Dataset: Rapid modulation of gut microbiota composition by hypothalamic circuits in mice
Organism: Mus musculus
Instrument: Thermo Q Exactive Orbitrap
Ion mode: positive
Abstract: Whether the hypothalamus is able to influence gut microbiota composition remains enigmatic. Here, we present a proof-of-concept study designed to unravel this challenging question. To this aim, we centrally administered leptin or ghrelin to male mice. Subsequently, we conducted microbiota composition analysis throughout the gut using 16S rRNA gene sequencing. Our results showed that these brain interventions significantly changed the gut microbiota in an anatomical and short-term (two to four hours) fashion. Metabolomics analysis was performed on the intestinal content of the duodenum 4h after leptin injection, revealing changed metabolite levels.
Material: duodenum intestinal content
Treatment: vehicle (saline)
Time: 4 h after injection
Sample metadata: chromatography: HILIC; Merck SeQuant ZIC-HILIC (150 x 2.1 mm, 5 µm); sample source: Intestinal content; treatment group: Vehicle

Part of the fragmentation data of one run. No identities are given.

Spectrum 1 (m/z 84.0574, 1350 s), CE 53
56.0498[1000]
67.0984[414]
70.0126[407]
84.0558[567]

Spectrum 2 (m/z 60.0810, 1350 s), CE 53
59.9703[5]
60.0447[47]
60.0559[32]
60.0811[1000]

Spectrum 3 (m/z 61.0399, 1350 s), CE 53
55.4355[110]
61.0400[1000]

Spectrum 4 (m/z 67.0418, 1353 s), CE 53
53.0059[1000]

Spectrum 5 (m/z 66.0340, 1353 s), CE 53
53.1738[40]
56.6959[40]
59.5769[47]
66.0340[1000]

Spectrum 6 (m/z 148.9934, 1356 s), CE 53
51.3101[558]
68.1202[750]
86.8724[927]
92.6457[771]
100.3177[819]
118.5348[1000]
136.1625[797]

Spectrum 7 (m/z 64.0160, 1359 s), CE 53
51.6756[257]
56.0637[271]
64.0185[1000]

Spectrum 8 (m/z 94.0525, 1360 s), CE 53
50.9590[605]
52.0184[1000]
60.0713[704]

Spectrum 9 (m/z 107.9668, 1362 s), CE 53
62.9998[1000]
77.1116[302]
92.0033[441]

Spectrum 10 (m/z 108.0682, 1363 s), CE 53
63.0000[1000]
92.0015[387]

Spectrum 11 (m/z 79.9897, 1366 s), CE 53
50.5380[947]
55.8339[934]
59.4679[1000]
63.4381[887]

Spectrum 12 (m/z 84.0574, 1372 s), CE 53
56.0498[1000]

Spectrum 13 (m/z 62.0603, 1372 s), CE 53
61.0359[100]
62.0603[1000]

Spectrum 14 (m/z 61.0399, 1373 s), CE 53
58.5238[96]
61.0399[1000]

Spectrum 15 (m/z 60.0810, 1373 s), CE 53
60.0447[61]
60.0559[27]
60.0811[1000]

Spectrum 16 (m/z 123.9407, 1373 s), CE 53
53.0097[287]
77.0913[1000]
92.0041[459]

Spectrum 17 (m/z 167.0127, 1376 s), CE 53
51.5151[249]
60.6348[300]
64.5310[271]
83.7947[336]
93.8866[277]
104.0580[306]
121.0844[1000]
154.5451[294]

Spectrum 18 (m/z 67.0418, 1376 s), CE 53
56.1310[756]
60.2961[1000]
60.8091[853]
65.4191[808]

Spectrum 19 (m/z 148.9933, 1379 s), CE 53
62.9405[422]
88.2589[447]
88.4071[602]
92.0027[1000]
107.9673[673]
124.4121[509]
126.8223[520]
146.2807[438]

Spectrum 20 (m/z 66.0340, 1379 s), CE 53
53.0029[52]
66.0340[1000]

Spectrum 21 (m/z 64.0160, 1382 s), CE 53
63.8216[547]
64.0187[1000]

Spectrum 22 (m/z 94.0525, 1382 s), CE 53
53.0266[769]
62.9916[747]
90.3776[894]
92.0043[1000]

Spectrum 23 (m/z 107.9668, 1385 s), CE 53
62.9998[1000]
106.1287[289]

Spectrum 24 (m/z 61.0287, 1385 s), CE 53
53.4284[286]
54.2673[320]
55.4292[324]
56.6007[356]
61.0286[1000]

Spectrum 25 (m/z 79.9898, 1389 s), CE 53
55.4222[924]
55.5640[880]
60.5977[822]
63.0069[965]
66.0060[1000]
70.7619[969]

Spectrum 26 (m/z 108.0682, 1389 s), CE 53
62.9998[1000]
72.0707[308]
72.0811[317]
75.0737[288]
78.9143[328]
86.9123[304]

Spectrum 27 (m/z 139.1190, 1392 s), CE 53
60.9479[206]
62.3857[223]
62.4697[193]
92.1102[1000]
121.0392[365]

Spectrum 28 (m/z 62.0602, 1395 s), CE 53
62.0603[1000]

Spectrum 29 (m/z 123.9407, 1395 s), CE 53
52.9342[231]
59.0679[449]
77.0912[1000]
80.0496[396]
111.8906[302]

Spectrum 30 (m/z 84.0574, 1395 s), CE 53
51.0271[400]
56.0497[1000]
68.9186[439]
72.9893[386]
84.0558[503]

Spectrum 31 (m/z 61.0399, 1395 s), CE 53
61.0286[438]
61.0399[1000]
61.0844[935]

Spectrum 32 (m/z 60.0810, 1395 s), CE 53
58.0625[5]
60.0811[1000]

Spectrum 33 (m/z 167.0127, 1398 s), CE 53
104.0575[253]
121.0844[1000]
140.0351[160]

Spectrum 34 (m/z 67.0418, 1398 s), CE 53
56.8687[592]
58.0993[711]
61.8433[660]
65.3305[598]
67.0416[1000]

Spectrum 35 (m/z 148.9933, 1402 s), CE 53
51.6749[668]
64.7068[750]
79.5471[771]
84.5156[786]
92.0018[1000]
107.9672[920]
110.5293[751]
110.8454[726]
116.2657[717]

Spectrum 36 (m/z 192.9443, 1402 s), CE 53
90.0014[808]
92.0007[839]
106.9368[886]
152.0652[1000]

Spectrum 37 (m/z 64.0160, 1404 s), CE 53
51.3875[720]
60.2343[790]
60.4665[880]
64.0186[1000]

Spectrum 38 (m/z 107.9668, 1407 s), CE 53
61.0751[355]
62.9999[1000]
64.9619[327]
77.9359[304]
92.0015[451]

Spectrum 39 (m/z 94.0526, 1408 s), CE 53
51.5421[591]
52.0185[1000]
57.0579[514]
65.8025[596]
69.3042[545]
70.5456[600]
83.4792[662]

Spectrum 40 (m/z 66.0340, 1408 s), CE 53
54.6735[35]
55.0340[38]
66.0340[1000]
